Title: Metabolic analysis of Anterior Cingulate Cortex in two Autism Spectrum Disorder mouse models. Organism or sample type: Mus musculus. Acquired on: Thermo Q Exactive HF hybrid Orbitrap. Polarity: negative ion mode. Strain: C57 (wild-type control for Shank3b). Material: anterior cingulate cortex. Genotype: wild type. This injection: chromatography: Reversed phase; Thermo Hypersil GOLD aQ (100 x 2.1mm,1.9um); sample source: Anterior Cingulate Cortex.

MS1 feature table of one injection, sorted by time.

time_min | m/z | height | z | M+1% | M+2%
1.41 | 600.9133 | 1.4e5 | - | - | -
1.41 | 255.1333 | 1.3e5 | - | - | -
1.41 | 394.9365 | 1.3e5 | - | - | -
1.41 | 280.0786 | 1.2e5 | - | - | -
1.41 | 709.8874 | 1.2e5 | 1 | 68 | -
1.41 | 436.9078 | 1.1e5 | - | - | -
1.41 | 498.9192 | 1.1e5 | - | - | -
1.41 | 664.9858 | 1.1e5 | - | - | -
1.41 | 458.9103 | 1.1e5 | - | - | -
1.41 | 752.8429 | 1.0e5 | - | - | -
1.41 | 670.8387 | 1.0e5 | - | - | -
1.42 | 497.9582 | 1.1e6 | 1 | 31 | 12
1.42 | 142.9757 | 9.8e5 | - | - | -
1.42 | 512.9341 | 7.8e5 | - | - | -
1.42 | 529.9060 | 7.1e5 | 1 | 41 | 26
1.42 | 496.9602 | 6.2e5 | - | - | -
1.42 | 376.9642 | 4.2e5 | - | - | -
1.42 | 416.9528 | 4.2e5 | 1 | 42 | -
1.42 | 294.9610 | 4.0e5 | - | - | -
1.42 | 528.9081 | 4.0e5 | - | - | -
1.42 | 595.9356 | 3.5e5 | 1 | 60 | 22
1.42 | 490.9159 | 3.1e5 | - | - | -
1.42 | 481.9842 | 2.7e5 | - | - | -
1.42 | 408.9124 | 2.0e5 | - | - | -
1.42 | 360.9904 | 1.7e5 | - | - | -
1.42 | 638.8915 | 1.6e5 | - | - | -
1.42 | 483.9423 | 1.5e5 | - | - | -
1.42 | 578.9635 | 1.3e5 | - | - | -
1.42 | 515.8908 | 1.3e5 | - | - | -
1.42 | 677.9394 | 1.2e5 | - | - | -
1.42 | 626.8858 | 1.2e5 | - | - | -
1.42 | 233.0111 | 1.2e5 | - | - | -
1.42 | 506.8896 | 1.1e5 | - | - | -
1.42 | 325.0177 | 1.0e5 | - | - | -
1.42 | 728.8817 | 1.0e5 | - | - | -
1.44 | 414.9569 | 9.0e5 | - | - | -
1.44 | 399.9806 | 6.9e5 | - | - | -
1.44 | 398.9828 | 4.1e5 | - | - | -
1.44 | 141.0225 | 2.5e5 | - | - | -
1.44 | 499.9165 | 2.3e5 | 1 | 35 | -
1.44 | 310.9351 | 2.2e5 | - | - | -
1.44 | 181.0096 | 1.5e5 | - | - | -
1.44 | 572.8612 | 1.5e5 | - | - | -
1.44 | 156.9977 | 1.4e5 | - | - | -
1.44 | 588.8928 | 1.0e5 | - | - | -
1.46 | 430.9309 | 5.7e5 | - | - | -
1.46 | 278.9295 | 1.3e5 | - | - | -
1.46 | 400.9412 | 1.1e5 | - | - | -
1.47 | 316.9796 | 1.1e6 | - | - | -
1.47 | 243.0756 | 2.3e5 | - | - | -
1.47 | 400.9779 | 1.6e5 | - | - | -
1.47 | 417.9132 | 1.5e5 | - | - | -
1.47 | 376.9066 | 1.3e5 | - | - | -
1.47 | 292.0342 | 1.2e5 | - | - | -
1.47 | 627.8841 | 1.1e5 | - | - | -
1.47 | 613.9084 | 1.0e5 | - | - | -
1.47 | 549.9011 | 1.0e5 | - | - | -
1.47 | 334.9485 | 4.9e5 | 1 | 30 | 22
1.47 | 432.9277 | 3.2e5 | - | - | -
1.47 | 401.9390 | 1.6e5 | - | - | -
1.47 | 451.9267 | 1.6e5 | - | - | -
1.47 | 214.9061 | 1.1e5 | - | - | -
1.47 | 294.9039 | 1.0e5 | - | - | -
1.48 | 145.0987 | 9.7e5 | - | - | -
1.48 | 607.8914 | 1.3e5 | - | - | -
1.50 | 319.9355 | 1.6e5 | - | - | -
1.50 | 467.8953 | 1.5e5 | - | - | -
1.50 | 592.9151 | 1.2e5 | 1 | 53 | -
1.50 | 591.9173 | 1.2e5 | - | - | -
1.51 | 318.9738 | 3.3e5 | - | - | -
1.51 | 303.9616 | 1.8e5 | - | - | -
1.51 | 302.9639 | 1.1e5 | - | - | -
1.52 | 141.0108 | 1.3e5 | - | - | -
1.53 | 130.9446 | 8.6e5 | - | - | -
1.53 | 117.9196 | 1.4e5 | - | - | -
1.53 | 131.9448 | 1.0e5 | - | - | -
1.53 | 210.0082 | 9.9e4 | - | - | -
1.54 | 100.9340 | 3.7e5 | - | - | -
1.54 | 113.9266 | 2.3e5 | - | - | -
1.54 | 318.9381 | 1.3e5 | - | - | -
1.54 | 608.8894 | 1.2e5 | - | - | -
1.55 | 116.9214 | 5.5e5 | 1 | 9 | -
1.55 | 451.0911 | 1.2e5 | - | - | -
1.56 | 509.9138 | 1.2e5 | - | - | -
1.57 | 510.9116 | 1.1e5 | - | - | -
1.57 | 235.9043 | 1.3e5 | - | - | -
1.58 | 132.9239 | 4.0e5 | - | - | -
1.58 | 235.0385 | 1.3e5 | - | - | -
1.58 | 270.0037 | 1.2e5 | - | - | -
1.58 | 508.9159 | 1.1e5 | - | - | -
1.59 | 234.9621 | 1.1e5 | - | - | -
1.60 | 141.0485 | 1.1e5 | - | - | -
1.61 | 234.9885 | 1.2e5 | - | - | -
1.64 | 322.0586 | 1.2e5 | - | - | -
1.67 | 173.1049 | 6.6e5 | 1 | 8 | -
1.67 | 236.0396 | 2.7e5 | 1 | 8 | -
1.67 | 116.9308 | 2.2e5 | - | - | -
1.67 | 235.0420 | 1.6e5 | - | - | -
1.67 | 246.0214 | 1.5e5 | - | - | -
1.67 | 116.9228 | 3.8e5 | - | - | -
1.68 | 230.0474 | 2.0e5 | - | - | -
1.68 | 236.0433 | 2.0e5 | - | - | -
1.68 | 235.0451 | 1.2e5 | - | - | -
1.70 | 116.9528 | 1.7e5 | - | - | -
1.71 | 116.9225 | 3.5e5 | - | - | -
1.71 | 235.9853 | 2.1e5 | - | - | -
1.71 | 116.9067 | 2.0e5 | - | - | -
1.71 | 264.9830 | 1.3e5 | - | - | -
1.73 | 325.0043 | 5.2e5 | - | - | -
1.73 | 346.0565 | 2.3e5 | - | - | -
1.73 | 324.0066 | 2.4e5 | - | - | -
1.73 | 287.9810 | 1.2e5 | - | - | -
1.74 | 116.9511 | 2.0e5 | - | - | -
1.74 | 235.9129 | 1.4e5 | - | - | -
1.75 | 116.9524 | 2.0e5 | - | - | -
1.75 | 149.0475 | 9.9e4 | - | - | -
1.77 | 235.9061 | 2.4e5 | - | - | -
1.77 | 236.0369 | 2.3e5 | - | - | -
1.77 | 235.0384 | 1.5e5 | - | - | -
1.77 | 234.9086 | 1.4e5 | - | - | -
1.77 | 116.9056 | 2.1e5 | - | - | -
1.78 | 236.0418 | 2.6e5 | - | - | -
1.78 | 235.0435 | 1.6e5 | - | - | -
1.79 | 116.9069 | 1.8e5 | - | - | -
1.79 | 235.9922 | 1.1e5 | - | - | -
1.80 | 235.9095 | 2.9e5 | - | - | -
1.80 | 234.9120 | 1.7e5 | - | - | -
1.82 | 204.9428 | 2.0e5 | - | - | -
1.83 | 222.1352 | 3.1e5 | - | - | -
1.83 | 236.0360 | 2.0e5 | - | - | -
1.83 | 116.9523 | 2.1e5 | - | - | -
1.84 | 235.0400 | 1.7e5 | - | - | -
1.85 | 236.0379 | 2.9e5 | 1 | 20 | -
1.85 | 235.9881 | 2.2e5 | - | - | -
1.85 | 116.9320 | 1.7e5 | - | - | -
1.85 | 234.9900 | 1.4e5 | - | - | -
1.87 | 242.0789 | 4.4e5 | - | - | -
1.87 | 135.0608 | 2.1e5 | - | - | -
1.87 | 235.9129 | 1.5e5 | - | - | -
1.87 | 116.9335 | 1.1e5 | - | - | -
1.88 | 234.9880 | 1.6e5 | - | - | -
1.91 | 238.9132 | 1.1e6 | - | - | -
1.91 | 262.0703 | 9.9e4 | - | - | -
1.92 | 235.9075 | 2.6e5 | - | - | -
1.92 | 356.0292 | 2.5e5 | - | - | -
1.92 | 119.0506 | 2.9e5 | 1 | 11 | -
1.93 | 357.0269 | 4.2e5 | - | - | -
1.94 | 135.0590 | 3.5e5 | - | - | -
1.94 | 116.9510 | 2.1e5 | - | - | -
1.95 | 135.0027 | 4.1e5 | - | - | -
1.95 | 116.9056 | 2.1e5 | - | - | -
1.95 | 234.9099 | 1.6e5 | - | - | -
1.95 | 235.9873 | 2.0e5 | - | - | -
1.95 | 135.0365 | 1.8e5 | - | - | -
1.96 | 239.9133 | 2.3e5 | - | - | -
1.96 | 163.0405 | 1.4e5 | - | - | -
1.96 | 116.9245 | 9.9e4 | - | - | -
1.97 | 135.0612 | 3.5e5 | - | - | -
1.97 | 235.9111 | 2.4e5 | - | - | -
1.97 | 116.9069 | 1.8e5 | - | - | -
1.97 | 234.9141 | 1.6e5 | - | - | -
1.97 | 151.0617 | 1.3e5 | - | - | -
1.97 | 150.9946 | 1.2e5 | - | - | -
1.97 | 487.9542 | 1.4e5 | - | - | -
1.97 | 173.0823 | 1.2e5 | - | - | -
1.98 | 293.0526 | 1.1e5 | - | - | -
1.98 | 133.0160 | 1.0e5 | - | - | -
1.99 | 284.2683 | 1.0e6 | - | - | -
1.99 | 217.0347 | 1.9e5 | - | - | -
1.99 | 150.0188 | 1.3e5 | - | - | -
1.99 | 254.9656 | 1.3e5 | - | - | -
1.99 | 224.9470 | 1.1e5 | - | - | -
1.99 | 488.9518 | 1.1e5 | - | - | -
1.99 | 327.9869 | 9.6e5 | - | - | -
1.99 | 252.9678 | 8.5e5 | - | - | -
1.99 | 250.9520 | 7.6e5 | 1 | 10 | -
1.99 | 326.9893 | 5.2e5 | - | - | -
1.99 | 136.0288 | 4.4e5 | - | - | -
1.99 | 310.9940 | 3.3e5 | - | - | -
1.99 | 223.9489 | 1.3e5 | 1 | 23 | -
2.00 | 234.9578 | 9.0e5 | - | - | -
2.00 | 108.0207 | 4.9e5 | - | - | -
2.00 | 311.9916 | 4.1e5 | - | - | -
2.00 | 237.9169 | 2.7e5 | - | - | -
2.00 | 328.9833 | 2.1e5 | - | - | -
2.00 | 235.9878 | 2.0e5 | 1 | 15 | -
2.00 | 312.9883 | 1.3e5 | - | - | -
2.01 | 127.0153 | 2.3e5 | - | - | -
2.01 | 207.9804 | 1.8e5 | - | - | -
2.01 | 152.0299 | 5.8e5 | - | - | -
2.01 | 428.9305 | 2.3e5 | - | - | -
2.01 | 333.9737 | 1.3e5 | - | - | -
2.02 | 117.0561 | 2.1e5 | - | - | -
2.02 | 235.9599 | 2.1e5 | - | - | -
2.02 | 427.9327 | 2.0e5 | - | - | -
2.02 | 152.0239 | 1.7e5 | - | - | -
2.02 | 206.9825 | 1.5e5 | - | - | -
2.02 | 252.9737 | 1.4e5 | - | - | -
2.02 | 236.0352 | 1.3e5 | - | - | -
2.02 | 404.0041 | 1.2e5 | - | - | -
